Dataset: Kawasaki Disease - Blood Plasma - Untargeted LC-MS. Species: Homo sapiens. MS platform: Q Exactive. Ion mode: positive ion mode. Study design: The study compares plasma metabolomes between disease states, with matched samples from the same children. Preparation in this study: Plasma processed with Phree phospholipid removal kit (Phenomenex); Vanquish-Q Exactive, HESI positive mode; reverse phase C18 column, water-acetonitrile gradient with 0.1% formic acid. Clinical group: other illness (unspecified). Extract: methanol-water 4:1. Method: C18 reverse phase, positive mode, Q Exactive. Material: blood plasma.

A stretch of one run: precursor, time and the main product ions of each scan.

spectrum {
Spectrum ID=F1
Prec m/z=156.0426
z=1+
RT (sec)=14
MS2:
74.097/4
83.061/3
95.061/7
110.072/100
130.063/4
156.043/23
}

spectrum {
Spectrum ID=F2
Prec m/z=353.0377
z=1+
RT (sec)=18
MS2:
80.948/32
82.945/17
96.958/100
140.909/17
165.979/37
167.994/25
210.007/22
256.766/19
265.047/53
309.037/57
}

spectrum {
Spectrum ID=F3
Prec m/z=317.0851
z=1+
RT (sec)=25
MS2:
84.047/5
84.052/6
182.043/5
184.048/5
186.929/5
231.057/9
242.947/4
289.062/17
299.059/5
309.975/4
317.085/100
}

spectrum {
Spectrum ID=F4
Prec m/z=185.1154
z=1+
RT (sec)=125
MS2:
56.965/7
84.960/61
101.898/5
102.970/9
116.002/5
143.998/6
162.008/18
185.115/100
}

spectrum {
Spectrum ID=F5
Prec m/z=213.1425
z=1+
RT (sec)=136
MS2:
82.114/6
129.048/16
131.028/6
145.043/24
149.941/7
179.099/6
181.010/4
195.132/18
197.111/10
199.963/4
213.142/100
}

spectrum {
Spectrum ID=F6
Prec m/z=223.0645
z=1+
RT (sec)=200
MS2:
50.145/16
50.673/12
50.700/15
51.317/14
68.748/20
81.825/34
84.960/91
86.401/18
134.222/21
188.153/19
223.064/100
}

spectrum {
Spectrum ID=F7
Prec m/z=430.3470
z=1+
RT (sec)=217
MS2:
91.883/3
163.143/3
203.174/3
216.184/3
217.189/8
227.144/4
245.153/3
323.269/5
341.278/8
358.282/23
359.289/100
377.299/36
}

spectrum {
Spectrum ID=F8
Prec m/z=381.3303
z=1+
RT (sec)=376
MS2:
63.051/3
63.086/3
94.053/4
129.048/17
145.043/22
230.777/5
292.944/4
350.770/5
365.299/6
381.330/100
}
